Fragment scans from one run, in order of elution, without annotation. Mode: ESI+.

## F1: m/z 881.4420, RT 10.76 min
```text
89.060 ... 100
91.059 ... 34
95.017 ... 62
103.076 ... 1000
104.079 ... 63
133.086 ... 47
147.047 ... 58
147.103 ... 193
167.058 ... 34
225.046 ... 43
299.066 ... 41
```

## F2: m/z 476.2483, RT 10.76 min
```text
111.045 ... 41
130.160 ... 38
155.070 ... 253
156.075 ... 35
173.081 ... 64
200.211 ... 40
200.237 ... 1000
201.241 ... 215
217.110 ... 53
242.288 ... 43
433.206 ... 237
434.208 ... 64
```

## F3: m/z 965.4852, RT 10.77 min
```text
89.061 ... 103
95.017 ... 78
103.076 ... 1000
104.080 ... 66
133.087 ... 66
147.102 ... 202
299.066 ... 39
451.259 ... 31
```

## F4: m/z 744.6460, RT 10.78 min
```text
87.045 ... 33
89.061 ... 176
90.978 ... 31
95.017 ... 37
103.076 ... 1000
104.080 ... 36
117.092 ... 45
133.087 ... 51
147.048 ... 37
147.104 ... 216
225.046 ... 90
495.287 ... 37
```

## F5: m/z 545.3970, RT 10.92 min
```text
200.237 ... 1000
201.244 ... 139
270.315 ... 384
271.318 ... 79
```

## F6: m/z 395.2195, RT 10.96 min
```text
116.972 ... 671
116.986 ... 197
118.968 ... 179
131.002 ... 93
145.017 ... 137
155.037 ... 98
158.997 ... 231
170.996 ... 119
173.013 ... 471
174.990 ... 857
176.988 ... 104
177.008 ... 412
181.054 ... 117
187.029 ... 92
189.005 ... 760
191.004 ... 242
191.023 ... 133
203.024 ... 242
209.085 ... 134
256.889 ... 104
266.876 ... 114
331.177 ... 1000
332.183 ... 115
333.177 ... 117
349.188 ... 939
350.194 ... 193
351.189 ... 281
367.207 ... 368
```

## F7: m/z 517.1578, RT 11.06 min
```text
84.961 ... 100
85.051 ... 53
89.061 ... 96
163.030 ... 91
232.932 ... 320
244.756 ... 62
250.942 ... 80
251.080 ... 786
273.069 ... 379
310.851 ... 76
361.123 ... 288
424.878 ... 67
503.237 ... 74
517.160 ... 1000
```

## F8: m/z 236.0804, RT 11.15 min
```text
83.051 ... 61
84.960 ... 136
111.045 ... 82
113.965 ... 70
119.003 ... 63
146.043 ... 56
155.070 ... 581
155.977 ... 76
156.076 ... 68
159.035 ... 47
163.028 ... 303
169.933 ... 190
172.059 ... 57
172.980 ... 90
173.083 ... 90
181.041 ... 100
181.064 ... 77
183.912 ... 168
193.100 ... 77
201.922 ... 216
203.938 ... 205
213.922 ... 1000
214.086 ... 227
214.927 ... 67
217.110 ... 63
219.937 ... 86
231.937 ... 148
236.080 ... 818
```

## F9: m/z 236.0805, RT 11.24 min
```text
84.961 ... 57
111.045 ... 61
113.965 ... 78
131.976 ... 46
155.070 ... 293
155.975 ... 30
163.028 ... 115
169.933 ... 255
173.081 ... 98
181.040 ... 50
183.912 ... 205
185.930 ... 44
193.100 ... 69
201.926 ... 219
203.939 ... 220
213.893 ... 53
213.922 ... 1000
214.086 ... 98
214.927 ... 78
219.937 ... 82
226.896 ... 54
231.937 ... 153
236.084 ... 356
```

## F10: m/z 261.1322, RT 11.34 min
```text
83.051 ... 129
84.961 ... 101
89.061 ... 37
111.046 ... 210
113.965 ... 124
127.077 ... 87
129.055 ... 150
131.976 ... 88
149.024 ... 271
150.028 ... 36
155.070 ... 1000
155.976 ... 78
156.076 ... 107
173.081 ... 347
206.872 ... 39
206.891 ... 109
208.884 ... 39
217.110 ... 84
224.902 ... 156
226.897 ... 118
234.884 ... 47
237.885 ... 41
237.908 ... 344
238.880 ... 41
255.893 ... 74
255.923 ... 92
256.854 ... 42
256.887 ... 164
```

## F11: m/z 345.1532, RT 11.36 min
```text
82.985 ... 41
84.961 ... 42
96.079 ... 35
126.958 ... 38
155.072 ... 223
173.083 ... 214
217.110 ... 56
226.898 ... 61
253.884 ... 61
314.368 ... 42
322.867 ... 88
345.152 ... 1000
```

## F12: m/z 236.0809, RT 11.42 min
```text
111.046 ... 62
113.965 ... 44
155.070 ... 212
163.027 ... 78
169.933 ... 248
173.083 ... 86
174.085 ... 31
183.912 ... 174
185.930 ... 62
193.100 ... 52
201.923 ... 221
203.939 ... 196
213.893 ... 51
213.922 ... 1000
214.089 ... 65
214.926 ... 89
219.933 ... 102
231.933 ... 188
236.080 ... 246
```

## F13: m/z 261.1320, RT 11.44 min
```text
83.050 ... 77
84.961 ... 102
89.061 ... 44
111.046 ... 174
113.965 ... 85
114.093 ... 38
116.054 ... 45
127.077 ... 104
129.056 ... 34
131.976 ... 39
149.023 ... 252
155.070 ... 1000
156.076 ... 106
173.081 ... 326
174.086 ... 33
206.889 ... 35
217.109 ... 30
224.901 ... 132
226.897 ... 39
237.909 ... 272
255.922 ... 43
256.855 ... 38
256.889 ... 42
261.132 ... 461
```

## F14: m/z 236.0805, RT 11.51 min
```text
111.046 ... 48
155.070 ... 158
163.030 ... 68
169.933 ... 246
173.083 ... 78
183.912 ... 174
185.930 ... 47
193.099 ... 35
201.926 ... 238
203.938 ... 207
213.893 ... 39
213.922 ... 1000
214.085 ... 72
214.927 ... 63
217.110 ... 38
219.934 ... 112
231.933 ... 175
236.080 ... 227
```

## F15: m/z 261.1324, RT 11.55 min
```text
83.051 ... 93
84.961 ... 44
89.061 ... 36
111.046 ... 167
113.061 ... 42
113.965 ... 42
114.093 ... 41
116.054 ... 32
127.077 ... 84
129.056 ... 95
149.023 ... 208
155.072 ... 1000
156.076 ... 99
173.081 ... 321
224.902 ... 82
226.897 ... 36
237.909 ... 235
255.921 ... 37
256.854 ... 78
256.889 ... 44
261.132 ... 444
```

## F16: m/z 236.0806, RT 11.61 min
```text
111.046 ... 52
155.070 ... 164
163.030 ... 58
169.933 ... 208
173.081 ... 64
183.915 ... 173
185.930 ... 39
193.100 ... 33
201.926 ... 206
203.941 ... 179
213.894 ... 42
213.922 ... 1000
214.089 ... 46
214.926 ... 71
219.933 ... 88
231.937 ... 144
236.080 ... 176
```

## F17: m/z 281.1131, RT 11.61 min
```text
89.060 ... 302
107.071 ... 250
121.077 ... 56
147.056 ... 88
149.072 ... 32
150.028 ... 33
175.053 ... 128
193.100 ... 271
208.887 ... 112
213.891 ... 52
215.904 ... 43
219.076 ... 1000
220.083 ... 122
226.897 ... 128
231.903 ... 145
236.882 ... 126
237.087 ... 361
238.094 ... 36
241.887 ... 102
253.882 ... 191
259.898 ... 116
```

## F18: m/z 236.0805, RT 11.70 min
```text
90.978 ... 34
111.046 ... 47
155.070 ... 176
163.028 ... 67
169.933 ... 229
173.083 ... 70
183.912 ... 182
185.930 ... 42
193.099 ... 32
201.926 ... 174
203.938 ... 187
213.894 ... 44
213.922 ... 1000
214.089 ... 69
214.926 ... 86
217.110 ... 31
219.933 ... 87
231.937 ... 161
236.081 ... 216
```

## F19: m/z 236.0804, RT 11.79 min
```text
101.061 ... 37
111.045 ... 48
155.070 ... 199
163.028 ... 86
169.933 ... 260
173.083 ... 84
183.912 ... 164
185.930 ... 57
193.100 ... 36
201.926 ... 222
203.938 ... 229
213.893 ... 46
213.922 ... 1000
214.089 ... 77
214.924 ... 78
219.933 ... 92
231.933 ... 176
236.080 ... 265
```

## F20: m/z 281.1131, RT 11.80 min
```text
89.060 ... 356
107.072 ... 255
143.897 ... 32
147.057 ... 49
149.025 ... 60
149.073 ... 33
150.028 ... 34
175.052 ... 158
193.063 ... 56
193.100 ... 363
197.893 ... 35
208.885 ... 110
219.076 ... 1000
220.083 ... 112
226.897 ... 107
229.906 ... 31
231.902 ... 107
234.885 ... 32
236.881 ... 119
237.087 ... 369
238.094 ... 46
241.885 ... 44
253.884 ... 126
259.898 ... 125
```

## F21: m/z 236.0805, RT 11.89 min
```text
111.046 ... 51
155.072 ... 202
163.030 ... 90
169.933 ... 258
173.081 ... 71
181.041 ... 31
183.912 ... 178
185.928 ... 61
193.099 ... 38
201.923 ... 247
203.938 ... 199
213.922 ... 1000
214.086 ... 75
214.926 ... 75
217.110 ... 38
219.937 ... 89
231.933 ... 151
236.080 ... 234
```

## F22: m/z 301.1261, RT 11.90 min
```text
84.961 ... 43
91.927 ... 43
195.897 ... 51
206.889 ... 48
208.886 ... 45
219.755 ... 46
224.900 ... 71
251.890 ... 178
278.901 ... 58
301.126 ... 1000
```

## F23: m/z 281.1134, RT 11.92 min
```text
89.061 ... 282
107.072 ... 289
147.057 ... 62
150.028 ... 61
175.053 ... 173
193.097 ... 354
208.885 ... 49
209.037 ... 38
217.767 ... 39
219.076 ... 1000
220.083 ... 163
226.898 ... 53
231.903 ... 139
236.880 ... 55
237.087 ... 478
238.092 ... 46
241.885 ... 55
253.885 ... 117
259.898 ... 40
```

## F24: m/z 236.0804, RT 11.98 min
```text
111.044 ... 66
155.072 ... 208
163.028 ... 90
169.933 ... 198
173.081 ... 76
183.915 ... 179
185.931 ... 52
193.100 ... 38
201.923 ... 179
203.938 ... 215
213.893 ... 42
213.922 ... 1000
214.085 ... 76
214.926 ... 73
217.110 ... 43
219.933 ... 70
231.933 ... 208
236.080 ... 294
```

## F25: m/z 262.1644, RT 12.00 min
```text
83.051 ... 200
87.045 ... 41
89.061 ... 42
111.044 ... 306
116.054 ... 81
127.077 ... 41
129.056 ... 54
149.015 ... 48
149.023 ... 299
155.070 ... 1000
156.074 ... 292
173.083 ... 367
174.086 ... 58
217.110 ... 86
```

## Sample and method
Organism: Homo sapiens
Acquired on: Q Exactive
Preparation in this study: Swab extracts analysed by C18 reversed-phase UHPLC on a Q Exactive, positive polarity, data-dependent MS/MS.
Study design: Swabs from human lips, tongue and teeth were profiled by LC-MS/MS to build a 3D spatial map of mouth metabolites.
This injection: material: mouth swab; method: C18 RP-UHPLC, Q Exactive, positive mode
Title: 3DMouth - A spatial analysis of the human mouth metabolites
